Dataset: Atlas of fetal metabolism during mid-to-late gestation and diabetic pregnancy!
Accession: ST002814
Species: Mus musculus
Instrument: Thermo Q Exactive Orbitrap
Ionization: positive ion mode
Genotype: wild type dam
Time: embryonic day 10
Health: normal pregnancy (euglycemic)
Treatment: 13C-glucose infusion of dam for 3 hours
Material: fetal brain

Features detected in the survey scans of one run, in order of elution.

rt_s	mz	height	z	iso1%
625	354.0251	7.5e3	-	-
625	137.0650	6.2e3	-	-
625	213.1120	5.3e3	-	-
628	142.9384	9.4e4	-	-
628	176.9613	6.6e4	-	-
628	212.1308	6.2e4	-	-
628	137.9832	4.6e4	-	-
628	252.9767	3.2e4	-	-
628	193.9880	2.8e4	-	-
628	262.8875	2.2e4	-	-
628	257.9320	2.2e4	-	-
628	260.0009	2.1e4	-	-
628	244.0231	2.0e4	-	-
628	183.9651	1.9e4	-	-
628	158.9124	1.7e4	-	-
628	290.0718	1.3e4	-	-
628	224.9783	1.2e4	-	-
628	316.9512	1.0e4	-	-
628	293.0971	9.9e3	-	-
628	202.9972	9.1e3	-	-
628	188.0917	7.2e3	-	-
628	318.1539	7.1e3	-	-
628	250.0379	7.0e3	-	-
632	621.9384	1.6e4	-	-
632	164.9204	1.5e4	-	-
632	218.9748	1.1e4	-	-
632	300.9735	9.7e3	-	-
632	152.0916	6.4e3	-	-
632	269.9759	6.1e3	-	-
635	484.9747	1.4e5	1	29
635	505.0114	1.0e5	1	52
635	506.9574	9.9e4	1	27
635	547.9707	8.1e4	1	41
635	507.0180	7.0e4	1	32
635	523.9706	5.8e4	1	34
635	487.9846	2.8e4	1	51
635	549.9775	2.4e4	-	-
635	506.9429	2.2e4	1	53
635	509.9681	2.0e4	-	-
635	528.9410	2.0e4	1	35
635	489.9914	2.0e4	-	-
635	564.9971	1.8e4	1	43
635	212.0782	1.8e4	-	-
635	550.9810	1.7e4	-	-
635	563.9481	1.6e4	-	-
635	511.9754	1.5e4	-	-
635	626.9026	1.5e4	-	-
635	524.9546	1.4e4	-	-
635	552.9873	1.2e4	-	-
635	254.1608	1.1e4	-	-
635	561.9680	1.1e4	-	-
635	447.0409	1.1e4	-	-
635	599.9782	9.2e3	-	-
635	264.0531	8.3e3	-	-
635	173.1364	8.0e3	-	-
635	340.0272	7.4e3	-	-
635	422.0350	6.9e3	-	-
638	444.0305	6.2e4	1	22
638	192.0501	2.9e4	-	-
638	212.0518	2.6e4	-	-
638	175.0236	1.4e4	-	-
638	604.9183	1.4e4	1	44
638	310.0080	1.3e4	-	-
638	213.0707	1.2e4	-	-
638	510.9717	1.1e4	-	-
638	526.9804	1.1e4	-	-
638	569.9525	1.0e4	-	-
638	262.1431	1.0e4	-	-
638	551.9850	1.0e4	-	-
638	466.0122	9.1e3	-	-
638	194.0570	9.0e3	-	-
638	541.9810	7.0e3	-	-
638	449.0473	7.0e3	-	-
638	522.9317	6.9e3	-	-
638	144.1382	6.5e3	-	-
638	220.1326	6.3e3	-	-
638	150.0761	5.4e3	-	-
642	210.0608	1.3e5	1	22
642	164.1280	1.2e5	1	6
642	212.1757	9.7e4	-	-
642	264.0709	4.2e4	-	-
642	268.0657	2.5e4	-	-
642	218.0256	1.2e4	-	-
642	193.0340	1.2e4	-	-
642	116.1072	9.6e3	-	-
642	270.1806	9.3e3	-	-
646	215.0158	1.5e5	1	23
646	230.9899	3.0e4	-	-
646	297.0562	2.0e4	1	26
646	236.9982	1.2e4	-	-
646	201.1122	9.1e3	-	-
646	238.0918	8.8e3	-	-
646	256.0296	8.4e3	-	-
649	175.1439	1.4e4	-	-
653	369.2487	5.9e4	1	21
653	185.1282	1.4e4	-	-
653	118.1204	7.2e3	-	-
653	117.0912	6.7e3	-	-
656	483.9908	1.7e5	1	17
656	133.1375	4.4e4	-	-
656	505.9577	3.0e4	-	-
656	505.9734	2.3e4	-	-
656	546.9858	1.7e4	-	-
656	179.1283	1.6e4	-	-
656	487.0006	1.3e4	-	-
656	341.0025	1.2e4	-	-
656	116.1038	1.1e4	-	-
656	116.0573	8.2e3	-	-
656	112.0507	5.4e3	-	-
660	155.0789	8.2e4	1	8
660	357.2487	5.1e4	1	17
660	133.0559	4.7e4	-	-
660	344.1841	4.1e4	-	-
660	133.0929	2.6e4	-	-
660	177.0608	2.0e4	-	-
660	136.1069	1.8e4	-	-
660	522.9867	1.8e4	-	-
660	133.1013	1.5e4	-	-
660	133.1039	1.3e4	-	-
660	527.9398	1.2e4	-	-
660	177.0867	1.2e4	-	-
660	116.0846	1.2e4	-	-
660	196.0929	1.1e4	-	-
660	489.0076	9.8e3	-	-
663	306.0924	2.1e5	1	11
663	328.0743	7.5e4	1	13
663	70.0658	1.5e4	-	-
663	344.0484	1.1e4	-	-
663	438.1818	1.0e4	-	-
663	171.0530	1.0e4	-	-
663	603.9350	1.0e4	-	-
663	275.0371	9.3e3	-	-
663	195.0589	9.2e3	-	-
663	188.1755	8.4e3	-	-
663	253.0552	8.0e3	-	-
663	253.0967	7.7e3	-	-
663	539.1615	7.3e3	-	-
663	118.0520	6.4e3	-	-
663	159.1238	4.6e3	-	-
667	133.0812	3.3e4	-	-
667	133.0574	2.9e4	-	-
667	163.1075	1.5e4	-	-
667	116.0751	6.8e3	-	-
667	316.9604	6.7e3	-	-
667	91.0542	4.9e3	-	-
667	340.8835	4.7e3	-	-
670	133.1143	4.4e4	-	-
670	306.0748	3.0e4	-	-
670	424.1013	2.1e4	-	-
670	372.0343	1.6e4	-	-
670	243.1574	1.5e4	-	-
670	354.0351	1.2e4	-	-
670	177.9573	6.9e3	-	-
670	380.8935	5.1e3	-	-
674	203.0064	5.9e4	-	-
674	223.9540	1.8e4	-	-
674	262.9065	1.5e4	-	-
674	274.0565	9.7e3	-	-
674	244.0330	9.6e3	-	-
674	157.1698	8.6e3	-	-
674	297.9158	8.3e3	-	-
674	375.9373	6.6e3	-	-
674	143.0484	6.2e3	-	-
674	274.1757	6.1e3	-	-
674	405.1985	5.9e3	-	-
674	391.9598	5.9e3	-	-
674	396.9152	5.5e3	-	-
674	432.8862	5.4e3	-	-
674	231.1434	5.3e3	-	-
677	142.9480	1.2e5	-	-
677	164.9299	4.0e4	-	-
677	201.9725	2.3e4	-	-
677	161.1052	1.2e4	-	-
677	300.8908	1.1e4	-	-
677	221.0170	1.0e4	-	-
677	180.9038	1.0e4	-	-
677	205.0040	8.7e3	-	-
677	303.9203	6.9e3	-	-
677	242.9064	6.8e3	-	-
677	410.0305	6.7e3	-	-
677	190.1315	5.8e3	-	-
677	322.9647	5.5e3	-	-
677	280.9347	4.0e3	-	-
681	372.2153	3.2e4	-	-
681	217.9498	2.9e4	-	-
681	183.1101	2.8e4	-	-
681	242.9989	1.9e4	-	-
681	162.9289	1.6e4	-	-
681	162.1254	1.4e4	-	-
681	239.9320	1.2e4	-	-
681	281.0867	9.7e3	-	-
681	222.9204	9.3e3	-	-
681	205.0925	9.3e3	-	-
681	188.1391	8.2e3	-	-
681	290.0340	6.6e3	-	-
681	186.9117	5.7e3	-	-
681	171.0885	5.3e3	-	-
681	202.0684	5.1e3	-	-
681	170.1287	4.1e3	-	-
681	216.1593	3.9e3	-	-
